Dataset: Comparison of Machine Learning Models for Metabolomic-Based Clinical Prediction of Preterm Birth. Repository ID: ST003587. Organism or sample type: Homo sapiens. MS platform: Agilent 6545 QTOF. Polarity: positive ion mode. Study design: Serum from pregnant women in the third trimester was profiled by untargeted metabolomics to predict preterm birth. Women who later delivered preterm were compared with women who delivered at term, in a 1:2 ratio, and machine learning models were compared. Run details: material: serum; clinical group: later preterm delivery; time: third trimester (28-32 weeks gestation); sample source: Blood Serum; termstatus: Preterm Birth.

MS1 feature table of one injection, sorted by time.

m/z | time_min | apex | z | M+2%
144.138 | 6.00 | 1.8e3 | - | -
346.196 | 6.00 | 1.5e3 | - | -
343.171 | 6.00 | 1.2e3 | - | -
595.327 | 6.00 | 9.0e2 | - | -
125.541 | 6.00 | 6.7e2 | - | -
262.141 | 6.01 | 8.0e2 | - | -
217.080 | 6.01 | 6.2e2 | - | -
549.286 | 6.01 | 7.4e2 | - | -
288.216 | 6.02 | 2.0e3 | - | -
243.156 | 6.02 | 1.8e3 | - | -
295.150 | 6.03 | 1.7e3 | - | -
669.401 | 6.03 | 1.7e3 | 1 | -
283.114 | 6.03 | 1.4e3 | - | -
272.258 | 6.04 | 1.6e3 | - | -
265.188 | 6.04 | 8.6e2 | - | -
449.254 | 6.04 | 6.2e2 | - | -
149.023 | 6.04 | 1.1e3 | - | -
271.150 | 6.05 | 2.4e3 | - | -
242.247 | 6.05 | 2.3e3 | - | -
244.262 | 6.05 | 1.2e3 | - | -
295.189 | 6.06 | 8.5e2 | - | -
181.122 | 6.07 | 1.2e3 | - | -
368.208 | 6.08 | 1.6e3 | 2 | -
111.080 | 6.08 | 1.2e3 | - | -
352.171 | 6.08 | 6.6e2 | - | -
246.206 | 6.08 | 6.6e2 | - | -
223.093 | 6.09 | 1.6e3 | - | -
261.108 | 6.09 | 1.1e3 | - | -
639.353 | 6.09 | 6.4e2 | - | -
163.567 | 6.09 | 2.7e3 | - | -
235.130 | 6.09 | 1.7e3 | - | -
313.161 | 6.09 | 1.0e3 | - | -
389.213 | 6.09 | 1.0e3 | - | -
713.426 | 6.09 | 9.7e2 | 1 | -
327.140 | 6.09 | 8.8e2 | - | -
291.117 | 6.10 | 2.6e3 | 1 | -
143.054 | 6.10 | 1.2e3 | - | -
247.153 | 6.10 | 2.5e3 | 1 | -
317.192 | 6.11 | 1.4e3 | - | -
193.062 | 6.11 | 9.0e2 | - | -
236.126 | 6.11 | 8.6e2 | - | -
329.158 | 6.11 | 8.4e2 | - | -
508.315 | 6.12 | 1.6e3 | - | -
239.088 | 6.13 | 3.3e3 | 1 | -
315.155 | 6.13 | 1.8e3 | 1 | -
387.198 | 6.13 | 1.7e3 | 1 | -
172.133 | 6.13 | 1.6e3 | - | -
287.146 | 6.13 | 7.8e2 | - | -
390.723 | 6.13 | 7.1e2 | - | -
502.356 | 6.13 | 6.7e2 | - | -
271.149 | 6.14 | 2.3e3 | - | -
263.124 | 6.14 | 9.2e2 | - | -
213.575 | 6.14 | 6.1e2 | - | -
192.100 | 6.14 | 1.1e3 | - | -
255.120 | 6.15 | 2.0e3 | - | -
247.092 | 6.15 | 6.7e2 | - | -
390.221 | 6.15 | 1.6e3 | - | -
253.141 | 6.15 | 1.1e3 | - | -
164.107 | 6.15 | 8.1e2 | - | -
339.176 | 6.16 | 9.7e2 | - | -
295.114 | 6.16 | 1.9e3 | - | -
141.554 | 6.16 | 1.1e3 | - | -
185.116 | 6.16 | 1.0e3 | - | -
264.156 | 6.17 | 2.2e3 | 1 | -
242.175 | 6.17 | 1.5e3 | - | -
287.182 | 6.17 | 9.4e2 | - | -
433.238 | 6.17 | 7.7e2 | - | -
285.096 | 6.18 | 1.3e3 | - | -
301.161 | 6.18 | 9.9e2 | - | -
208.094 | 6.19 | 2.4e3 | - | -
412.234 | 6.19 | 1.3e3 | 2 | -
233.076 | 6.20 | 1.3e3 | - | -
227.059 | 6.20 | 8.3e2 | - | -
303.119 | 6.20 | 4.6e3 | 1 | -
211.094 | 6.20 | 2.8e3 | - | -
347.159 | 6.20 | 7.2e2 | - | -
265.140 | 6.21 | 1.2e3 | - | -
134.546 | 6.21 | 1.1e3 | - | -
171.101 | 6.21 | 6.7e2 | - | -
431.223 | 6.22 | 2.9e3 | 1 | -
312.178 | 6.22 | 7.6e2 | - | -
318.130 | 6.22 | 7.2e2 | - | -
477.265 | 6.23 | 9.9e2 | - | -
244.263 | 6.23 | 8.8e2 | - | -
302.231 | 6.24 | 2.3e3 | 1 | -
242.247 | 6.24 | 1.8e3 | 1 | -
233.114 | 6.24 | 1.2e3 | - | -
434.247 | 6.24 | 1.2e3 | - | -
325.161 | 6.24 | 6.8e2 | - | -
361.218 | 6.24 | 9.5e2 | - | -
276.156 | 6.25 | 1.1e3 | - | -
236.128 | 6.25 | 8.2e2 | - | -
352.208 | 6.25 | 8.1e2 | - | -
241.141 | 6.25 | 6.1e2 | - | -
221.114 | 6.26 | 3.9e3 | 1 | -
305.134 | 6.26 | 1.4e3 | - | -
327.176 | 6.26 | 6.5e2 | - | -
237.109 | 6.27 | 3.7e3 | 1 | -
180.048 | 6.27 | 1.5e3 | - | -
341.192 | 6.27 | 7.3e2 | - | -
